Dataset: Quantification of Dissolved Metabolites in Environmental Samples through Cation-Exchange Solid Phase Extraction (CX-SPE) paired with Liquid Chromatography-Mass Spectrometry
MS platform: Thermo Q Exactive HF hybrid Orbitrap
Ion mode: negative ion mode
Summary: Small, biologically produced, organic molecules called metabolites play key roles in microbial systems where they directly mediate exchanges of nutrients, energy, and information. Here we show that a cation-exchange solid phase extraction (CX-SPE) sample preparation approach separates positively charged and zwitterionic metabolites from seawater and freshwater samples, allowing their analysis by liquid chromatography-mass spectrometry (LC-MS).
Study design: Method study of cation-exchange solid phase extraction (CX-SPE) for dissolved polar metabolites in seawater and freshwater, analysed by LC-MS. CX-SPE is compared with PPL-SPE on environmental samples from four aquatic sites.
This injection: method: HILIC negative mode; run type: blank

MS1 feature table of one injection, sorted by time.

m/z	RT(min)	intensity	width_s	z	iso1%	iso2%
212.936	9.15	4.5e4	15	-	-	-
223.074	9.15	4.2e4	12	-	-	-
257.104	9.15	3.5e4	11	-	-	-
149.045	9.17	1.8e5	11	-	-	-
214.082	9.17	1.5e5	7	-	-	-
215.092	9.17	1.2e5	13	-	-	-
215.056	9.17	1.1e5	37	-	-	-
243.088	9.17	7.0e4	37	-	-	-
93.044	9.17	6.7e4	7	-	-	-
136.991	9.17	6.3e4	27	-	-	-
328.169	9.17	5.2e4	28	-	-	-
224.093	9.17	5.0e4	18	-	-	-
132.029	9.17	4.1e4	34	-	-	-
155.911	9.19	1.4e5	26	-	-	-
119.946	9.19	5.3e4	48	-	-	-
155.045	9.19	4.1e4	5	-	-	-
138.859	9.20	4.5e4	25	-	-	-
201.041	9.20	4.1e4	8	-	-	-
156.041	9.20	3.7e4	24	-	-	-
310.130	9.22	6.5e4	23	-	-	-
258.091	9.22	4.2e4	12	-	-	-
231.088	9.22	3.9e4	25	-	-	-
211.931	9.23	2.5e5	39	-	-	-
212.928	9.23	1.6e5	37	-	-	-
201.077	9.23	1.5e5	13	-	-	-
119.049	9.23	7.3e4	9	-	-	-
208.098	9.23	4.3e4	8	-	-	-
118.050	9.23	4.0e4	32	-	-	-
319.056	9.23	3.9e4	35	-	-	-
130.956	9.25	1.9e5	47	-	-	-
222.114	9.25	8.4e4	17	-	-	-
229.072	9.25	6.0e4	30	-	-	-
132.953	9.26	8.7e4	46	-	-	-
227.023	9.28	1.1e5	48	-	-	-
259.936	9.28	1.1e5	48	-	-	-
61.018	9.28	9.7e4	7	-	-	-
135.067	9.31	2.7e5	4	-	-	-
177.078	9.31	2.6e5	4	-	-	-
136.862	9.31	2.3e5	61	-	-	-
304.016	9.31	2.2e5	48	-	-	-
179.057	9.31	1.8e5	5	-	-	-
61.017	9.31	1.8e5	8	-	-	-
306.013	9.31	1.8e5	48	-	-	-
190.073	9.31	1.6e5	5	-	-	-
202.073	9.31	1.6e5	5	-	-	-
119.024	9.31	1.6e5	5	-	-	-
161.046	9.31	1.5e5	6	-	-	-
200.094	9.31	1.5e5	5	-	-	-
193.073	9.31	1.4e5	4	-	-	-
84.019	9.31	1.3e5	11	-	-	-
174.078	9.31	1.3e5	4	-	-	-
151.062	9.31	1.2e5	4	-	-	-
89.013	9.31	1.2e5	20	-	-	-
162.078	9.31	1.2e5	6	-	-	-
160.062	9.31	1.1e5	5	-	-	-
150.886	9.31	1.1e5	48	-	-	-
140.046	9.31	1.1e5	6	-	-	-
178.073	9.31	1.1e5	5	-	-	-
174.067	9.31	1.1e5	4	-	-	-
172.028	9.31	1.1e5	6	-	-	-
228.089	9.31	9.8e4	5	-	-	-
133.059	9.31	9.7e4	5	-	-	-
164.839	9.31	9.6e4	6	-	-	-
436.114	9.31	9.2e4	32	-	-	-
178.062	9.31	9.1e4	4	-	-	-
205.074	9.31	8.5e4	5	-	-	-
139.050	9.31	8.5e4	6	-	-	-
150.030	9.31	8.4e4	7	-	-	-
434.117	9.31	8.3e4	23	-	-	-
158.046	9.31	7.9e4	16	-	-	-
200.058	9.31	7.8e4	5	-	-	-
241.085	9.31	7.6e4	6	-	-	-
199.073	9.31	7.4e4	6	-	-	-
126.030	9.31	7.4e4	5	-	-	-
149.083	9.31	7.4e4	6	-	-	-
154.061	9.31	7.3e4	9	-	-	-
87.019	9.31	7.2e4	7	-	-	-
201.089	9.31	7.1e4	5	-	-	-
204.089	9.31	7.1e4	13	-	-	-
94.004	9.31	6.5e4	6	-	-	-
109.051	9.31	6.2e4	4	-	-	-
155.046	9.31	5.9e4	6	-	-	-
186.044	9.31	5.9e4	27	-	-	-
243.100	9.31	5.6e4	13	-	-	-
257.116	9.31	5.5e4	5	-	-	-
158.035	9.31	5.5e4	26	-	-	-
176.082	9.31	5.5e4	12	-	-	-
132.020	9.31	5.4e4	8	-	-	-
227.105	9.31	5.3e4	15	-	-	-
217.072	9.31	5.2e4	17	-	-	-
153.030	9.31	4.8e4	11	-	-	-
457.146	9.31	4.6e4	30	-	-	-
220.084	9.31	4.4e4	7	-	-	-
227.070	9.31	4.4e4	14	-	-	-
176.046	9.31	4.3e4	24	-	-	-
164.057	9.31	4.2e4	24	-	-	-
197.083	9.31	4.2e4	8	-	-	-
123.030	9.31	4.2e4	10	-	-	-
158.054	9.31	4.1e4	6	-	-	-
218.105	9.31	3.8e4	20	-	-	-
219.088	9.31	3.8e4	24	-	-	-
63.991	9.31	3.7e4	20	-	-	-
93.019	9.31	3.7e4	24	-	-	-
93.008	9.32	1.8e5	12	-	-	-
88.987	9.32	6.3e4	9	-	-	-
94.040	9.32	5.6e4	6	-	-	-
218.068	9.32	5.5e4	8	-	-	-
176.057	9.32	4.8e4	6	-	-	-
185.046	9.32	4.6e4	23	-	-	-
182.047	9.32	4.4e4	11	-	-	-
199.062	9.32	3.5e4	7	-	-	-
178.087	9.36	5.6e4	11	-	-	-
214.081	9.37	9.8e4	17	-	-	-
198.061	9.37	8.0e4	47	-	-	-
112.985	9.42	1.4e5	24	-	-	-
178.054	9.42	5.1e4	46	-	-	-
551.176	9.42	4.4e4	20	-	-	-
336.899	9.43	1.3e5	29	1	28	-
363.972	9.43	4.4e4	25	-	-	-
361.975	9.43	4.3e4	50	-	-	-
107.037	9.43	3.5e4	6	-	-	-
259.921	9.45	1.2e5	36	-	-	-
400.043	9.45	3.7e4	34	-	-	-
229.084	9.46	3.5e4	33	-	-	-
152.883	9.48	1.1e5	45	-	-	-
154.880	9.50	4.8e4	24	-	-	-
80.024	9.50	4.7e4	22	-	-	-
122.035	9.54	1.7e5	17	-	-	-
132.992	9.54	7.4e4	41	-	-	-
149.083	9.56	5.5e4	14	-	-	-
127.014	9.56	4.8e4	13	-	-	-
300.980	9.56	4.6e4	32	-	-	-
112.985	9.57	1.8e5	9	-	-	-
254.939	9.57	3.8e4	29	-	-	-
61.001	9.59	1.6e5	7	-	-	-
110.898	9.59	9.4e4	33	-	-	-
74.939	9.62	1.3e5	37	-	-	-
199.805	9.62	1.3e5	7	-	-	-
197.808	9.64	2.8e5	4	-	-	-
160.841	9.64	2.7e5	4	-	-	-
195.811	9.64	2.0e5	7	-	-	-
108.901	9.64	1.3e5	34	-	-	-
117.018	9.64	1.2e5	40	-	-	-
155.046	9.64	5.4e4	9	-	-	-
242.930	9.67	7.2e4	9	-	-	-
275.936	9.67	5.8e4	34	-	-	-
357.836	9.67	5.6e4	12	-	-	-
346.892	9.67	4.2e4	12	-	-	-
123.008	9.67	3.5e4	15	-	-	-
112.985	9.68	2.2e5	18	-	-	-
257.925	9.68	1.7e5	34	-	-	-
244.928	9.68	7.4e4	7	-	-	-
406.903	9.68	7.2e4	23	-	-	-
142.972	9.68	6.4e4	9	-	-	-
89.969	9.68	6.3e4	12	-	-	-
211.912	9.68	3.9e4	7	-	-	-
112.998	9.70	2.4e5	52	-	-	-
87.972	9.70	9.1e4	13	-	-	-
140.975	9.70	7.1e4	8	-	-	-
198.954	9.71	1.7e5	25	-	-	-
121.043	9.71	1.1e5	22	-	-	-
252.942	9.71	7.1e4	30	-	-	-
197.958	9.71	5.0e4	21	-	-	-
276.932	9.73	1.9e5	26	-	-	-
130.888	9.73	1.7e5	34	-	-	-
132.885	9.73	7.2e4	29	-	-	-
260.918	9.73	6.8e4	33	-	-	-
315.906	9.73	5.8e4	5	-	-	-
277.932	9.73	4.6e4	7	-	-	-
68.995	9.73	4.4e4	28	-	-	-
115.029	9.73	4.1e4	15	-	-	-
195.044	9.73	4.0e4	35	-	-	-
172.070	9.73	3.9e4	30	-	-	-
311.913	9.75	2.1e5	40	-	-	-
128.891	9.75	1.8e5	27	-	-	-
157.908	9.76	1.5e5	4	-	-	-
215.056	9.76	9.4e4	10	-	-	-
242.104	9.76	6.7e4	15	-	-	-
355.838	9.76	6.4e4	50	-	-	-
143.071	9.76	5.8e4	71	-	-	-
170.046	9.76	4.6e4	12	-	-	-
115.014	9.76	4.0e4	24	-	-	-
210.938	9.78	6.4e4	12	-	-	-
97.977	9.78	3.7e4	7	-	-	-
224.013	9.79	2.1e5	13	-	-	-
141.000	9.79	1.3e5	7	-	-	-
203.093	9.79	9.4e4	24	-	-	-
167.053	9.79	8.9e4	5	-	-	-
290.906	9.79	7.8e4	6	-	-	-
287.912	9.81	1.8e5	12	1	20	39
210.059	9.81	1.8e5	35	-	-	-
364.890	9.81	1.5e5	7	1	16	48
268.902	9.81	1.1e5	10	-	-	-
226.010	9.81	6.8e4	9	-	-	-
227.048	9.81	5.0e4	12	-	-	-
171.102	9.81	4.4e4	24	-	-	-
198.023	9.81	3.5e4	20	-	-	-
115.039	9.82	1.0e5	34	-	-	-
168.058	9.82	8.7e4	40	-	-	-
125.899	9.82	7.5e4	7	-	-	-
212.132	9.82	7.3e4	25	-	-	-
157.011	9.82	5.7e4	73	-	-	-
93.019	9.82	5.4e4	9	-	-	-
63.961	9.82	3.4e4	13	-	-	-
92.049	9.84	1.7e5	32	-	-	-
134.071	9.84	1.2e5	35	-	-	-
270.899	9.84	6.8e4	15	-	-	-
99.044	9.84	4.5e4	16	-	-	-
61.008	9.84	4.0e4	11	-	-	-
176.046	9.84	3.9e4	27	-	-	-
143.034	9.86	1.5e5	9	-	-	-
96.056	9.86	1.3e5	34	-	-	-
348.870	9.86	1.2e5	45	-	-	-
170.027	9.86	3.7e4	13	-	-	-
119.946	9.87	8.7e4	51	-	-	-
107.037	9.87	5.0e4	19	-	-	-
76.987	9.87	5.0e4	8	-	-	-
148.062	9.87	4.7e4	29	-	-	-
93.045	9.87	4.1e4	10	-	-	-
205.160	9.89	2.6e5	289	-	-	-
122.035	9.89	1.8e5	6	-	-	-
114.019	9.89	1.5e5	183	-	-	-
377.143	9.89	1.3e5	41	-	-	-
176.057	9.89	5.0e4	19	-	-	-
218.105	9.89	4.0e4	11	-	-	-
198.954	9.89	3.9e4	9	-	-	-
100.039	9.90	1.2e5	114	-	-	-
125.899	9.90	1.0e5	41	-	-	-
211.912	9.90	8.2e4	15	-	-	-
212.235	9.90	7.3e4	13	-	-	-
94.931	9.90	5.6e4	15	-	-	-
95.028	9.90	5.2e4	30	-	-	-
118.951	9.90	5.0e4	28	-	-	-
84.990	9.90	4.7e4	15	-	-	-
199.098	9.90	3.7e4	15	-	-	-
61.027	9.92	7.8e4	26	-	-	-
108.995	9.92	3.9e4	25	-	-	-
102.055	9.93	1.3e5	68	-	-	-
158.046	9.93	7.9e4	56	-	-	-
153.030	9.93	4.2e4	9	-	-	-
114.935	9.95	2.3e5	16	-	-	-
227.048	9.95	5.9e4	45	-	-	-
355.099	9.95	5.1e4	29	-	-	-
94.997	9.95	4.9e4	26	-	-	-
203.057	9.95	4.9e4	18	-	-	-
78.973	9.95	4.9e4	27	-	-	-
264.006	9.95	3.9e4	12	-	-	-
156.066	9.95	3.7e4	18	-	-	-
61.002	9.97	2.0e5	6	-	-	-
94.962	9.97	5.3e4	41	-	-	-
136.948	9.97	3.9e4	36	-	-	-
167.053	9.98	9.0e4	23	-	-	-
212.240	9.98	4.0e4	10	-	-	-
131.043	9.98	3.5e4	21	-	-	-
61.017	10.00	2.5e5	8	-	-	-
256.087	10.00	1.4e5	50	-	-	-
101.060	10.00	1.4e5	127	-	-	-
336.328	10.00	8.4e4	34	-	-	-
154.959	10.00	4.6e4	19	-	-	-
122.035	10.01	2.5e5	8	-	-	-
124.051	10.01	2.1e5	38	-	-	-
87.044	10.01	2.0e5	217	-	-	-
99.019	10.01	1.9e5	53	-	-	-
141.000	10.01	1.7e5	23	-	-	-
113.035	10.01	1.2e5	16	-	-	-
127.025	10.01	8.1e4	9	-	-	-
76.003	10.01	7.9e4	15	-	-	-
165.040	10.01	7.8e4	23	-	-	-
129.091	10.01	7.7e4	32	-	-	-
128.034	10.01	6.8e4	35	-	-	-
98.035	10.01	6.6e4	32	-	-	-
139.975	10.01	4.4e4	92	-	-	-
95.060	10.01	4.1e4	26	-	-	-
82.960	10.01	4.1e4	25	-	-	-
122.071	10.01	4.1e4	41	-	-	-
135.019	10.01	3.4e4	24	-	-	-
67.029	10.03	1.2e5	15	-	-	-
135.067	10.03	1.1e5	8	-	-	-
162.078	10.03	8.6e4	15	-	-	-
243.100	10.03	5.3e4	41	-	-	-
117.091	10.03	5.1e4	16	-	-	-
162.030	10.03	5.1e4	18	-	-	-
159.030	10.03	4.7e4	11	-	-	-
218.105	10.03	4.0e4	4	-	-	-
123.067	10.03	4.0e4	27	-	-	-
155.035	10.03	3.9e4	31	-	-	-
94.040	10.03	3.8e4	36	-	-	-
288.058	10.03	3.6e4	9	-	-	-
158.126	10.03	3.6e4	27	-	-	-
250.037	10.04	1.2e5	54	-	-	-
381.204	10.04	5.3e4	27	-	-	-
213.010	10.04	5.0e4	10	-	-	-
471.944	10.04	3.7e4	9	-	-	-
61.115	10.06	1.7e5	9	-	-	-
130.027	10.06	8.5e4	12	-	-	-
111.952	10.06	6.3e4	10	-	-	-
211.277	10.06	6.1e4	28	-	-	-
109.051	10.06	3.8e4	9	-	-	-
339.121	10.08	5.8e4	10	-	-	-
79.956	10.09	1.8e5	55	-	-	-
129.035	10.09	4.2e4	9	-	-	-
239.140	10.11	8.9e4	48	-	-	-
297.154	10.11	4.7e4	13	-	-	-
88.003	10.12	8.3e4	19	-	-	-
95.984	10.12	5.1e4	29	-	-	-
537.213	10.12	4.5e4	45	-	-	-
79.029	10.14	5.6e4	36	-	-	-
84.044	10.14	3.6e4	23	-	-	-
122.035	10.15	2.8e5	10	-	-	-
146.024	10.15	6.9e4	90	-	-	-
158.035	10.15	4.5e4	25	-	-	-
207.030	10.15	4.4e4	4	-	-	-
189.041	10.15	3.9e4	20	-	-	-
180.077	10.15	3.8e4	15	-	-	-
61.027	10.17	5.8e4	14	-	-	-
156.951	10.19	3.6e4	20	-	-	-
153.030	10.19	3.4e4	4	-	-	-
123.901	10.20	2.3e5	283	-	-	-
164.035	10.20	4.6e4	54	-	-	-
204.913	10.20	3.5e4	10	-	-	-
95.975	10.22	2.7e5	10	-	-	-
337.907	10.22	1.9e5	179	-	-	-
124.001	10.22	4.6e4	57	-	-	-
250.948	10.22	3.9e4	35	-	-	-
61.009	10.22	3.5e4	9	-	-	-
94.997	10.23	5.6e4	78	-	-	-
61.002	10.25	2.0e5	9	-	-	-
258.922	10.25	3.9e4	45	-	-	-
300.905	10.28	3.7e4	4	-	-	-
138.940	10.28	3.6e4	20	-	-	-
232.084	10.28	3.5e4	11	-	-	-
167.053	10.30	7.3e4	12	-	-	-
158.016	10.31	3.8e4	20	-	-	-
96.056	10.33	1.1e5	7	-	-	-
94.040	10.33	3.8e4	6	-	-	-
96.969	10.35	1.3e5	26	-	-	-
91.021	10.35	1.2e5	252	-	-	-
198.954	10.35	4.3e4	10	-	-	-
227.093	10.35	4.1e4	66	-	-	-
103.039	10.35	4.0e4	17	-	-	-
113.060	10.35	3.8e4	8	-	-	-
252.101	10.35	3.7e4	14	-	-	-
215.068	10.35	3.5e4	8	-	-	-
61.017	10.36	1.1e5	7	-	-	-
227.058	10.36	9.3e4	23	-	-	-
212.016	10.36	6.2e4	10	-	-	-
235.122	10.36	5.9e4	97	-	-	-
151.062	10.36	5.3e4	17	-	-	-
196.065	10.38	8.3e4	16	-	-	-
61.998	10.38	8.2e4	14	-	-	-
167.053	10.38	7.4e4	8	-	-	-
199.073	10.38	5.0e4	57	-	-	-
297.154	10.38	4.8e4	66	-	-	-
162.030	10.38	4.4e4	28	-	-	-
61.116	10.39	1.3e5	6	-	-	-
74.993	10.43	6.7e4	45	-	-	-
61.036	10.43	6.4e4	40	-	-	-
473.283	10.43	4.7e4	80	-	-	-
180.926	10.44	4.3e4	8	-	-	-
156.951	10.44	3.8e4	11	-	-	-
138.066	10.46	1.7e5	33	-	-	-
235.954	10.46	1.2e5	101	-	-	-
61.115	10.46	1.0e5	5	-	-	-
94.004	10.46	6.6e4	17	-	-	-
84.044	10.46	3.7e4	4	-	-	-
203.057	10.46	3.6e4	25	-	-	-
137.046	10.46	3.5e4	6	-	-	-
272.019	10.47	1.3e5	142	-	-	-
229.072	10.47	4.0e4	21	-	-	-
171.102	10.47	3.9e4	23	-	-	-
135.038	10.47	3.7e4	8	-	-	-
107.037	10.50	6.2e4	9	-	-	-
78.973	10.50	5.8e4	21	-	-	-
211.074	10.50	4.3e4	16	-	-	-
115.029	10.50	4.2e4	30	-	-	-
212.133	10.52	6.6e4	27	-	-	-
242.176	10.54	7.2e4	53	-	-	-
198.954	10.54	4.4e4	7	-	-	-
94.931	10.55	4.5e4	30	-	-	-
85.028	10.57	1.9e5	15	-	-	-
234.922	10.58	1.0e5	99	-	-	-
167.053	10.58	6.9e4	26	-	-	-
94.963	10.58	6.0e4	20	-	-	-
61.027	10.60	8.2e4	37	-	-	-
125.899	10.60	6.9e4	8	-	-	-
203.057	10.62	4.6e4	5	-	-	-
66.009	10.63	2.6e5	5	-	-	-
124.051	10.63	2.4e5	10	-	-	-
99.019	10.63	1.8e5	40	-	-	-
146.072	10.63	1.6e5	80	-	-	-
134.072	10.63	1.3e5	14	-	-	-
210.079	10.63	1.2e5	4	-	-	-
200.094	10.63	1.1e5	7	-	-	-
152.046	10.63	8.7e4	14	-	-	-
191.093	10.63	8.5e4	5	-	-	-
104.024	10.63	6.8e4	5	-	-	-
188.057	10.63	6.5e4	6	-	-	-
176.082	10.63	6.4e4	18	-	-	-
93.045	10.63	4.4e4	30	-	-	-
242.105	10.63	3.9e4	14	-	-	-
